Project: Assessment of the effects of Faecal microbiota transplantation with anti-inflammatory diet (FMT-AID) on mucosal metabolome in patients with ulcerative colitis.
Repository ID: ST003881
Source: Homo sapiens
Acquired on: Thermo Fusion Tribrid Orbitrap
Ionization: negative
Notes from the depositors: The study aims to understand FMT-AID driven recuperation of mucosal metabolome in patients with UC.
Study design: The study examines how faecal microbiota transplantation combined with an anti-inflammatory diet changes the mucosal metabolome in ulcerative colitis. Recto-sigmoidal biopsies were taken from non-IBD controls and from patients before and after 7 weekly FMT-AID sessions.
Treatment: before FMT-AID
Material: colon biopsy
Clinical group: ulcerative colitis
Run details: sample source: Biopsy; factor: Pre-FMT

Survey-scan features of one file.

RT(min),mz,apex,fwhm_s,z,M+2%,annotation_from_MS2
5.97,137.0243,1.2e5,18,1,-,
6.00,89.0243,1.6e6,16,-,-,
6.00,259.1301,5.3e5,9,1,-,gamma-Glutamylleucine; C11H20N2O5 [M-H]-
6.00,402.1785,3.2e5,11,1,-,C19H24N5O5-
6.03,112.9855,1.2e6,9,-,-,
6.03,116.9284,1.1e6,11,-,-,
6.11,91.0035,5.7e6,30,-,-,
6.11,112.9855,1.3e6,11,-,-,
6.14,89.0243,1.6e6,9,-,-,
6.17,146.9658,2.0e5,144,-,-,
6.20,91.0035,5.7e6,11,-,-,
6.20,174.9560,1.1e6,23,-,-,
6.20,116.9284,1.1e6,11,-,-,
6.20,242.9436,2.7e5,231,-,-,
6.23,392.1200,1.5e5,75,-,-,C15H22NO11-
6.29,413.2408,1.4e5,12,1,-,C19H33N4O6-
6.32,293.1145,2.6e5,9,1,-,
6.41,89.0243,1.5e6,16,-,-,
6.56,112.9855,1.3e6,21,-,-,
6.62,89.0243,1.6e6,28,-,-,
6.68,650.7915,1.5e5,9,2,-,
6.71,131.0712,1.6e5,14,1,-,
6.74,194.0459,2.3e6,44,1,1,C9H8NO4-
6.74,188.0928,2.9e5,9,1,-,C8H14NO4-
6.76,262.0334,1.5e5,41,1,-,
6.76,159.0662,1.5e5,441,-,-,C7H11O4-
6.76,180.9732,1.3e5,258,-,-,
6.79,112.9855,1.2e6,14,-,-,
6.79,115.9205,5.0e5,178,1,-,
6.85,241.1195,1.2e5,11,-,-,
6.88,259.1301,1.1e6,9,1,-,
6.94,91.0035,5.7e6,21,-,-,
7.06,91.0035,5.7e6,11,-,-,
7.06,89.0243,1.4e6,12,-,-,
7.09,221.9469,2.2e5,229,-,-,
7.09,547.2889,1.5e5,9,1,-,
7.12,89.0243,1.5e6,20,-,-,C3H5O3-
7.12,615.3475,2.3e5,9,1,5,C26H47N8O9-
7.12,241.1195,2.1e5,11,1,-,C11H17N2O4-
7.12,330.2036,1.8e5,11,1,-,
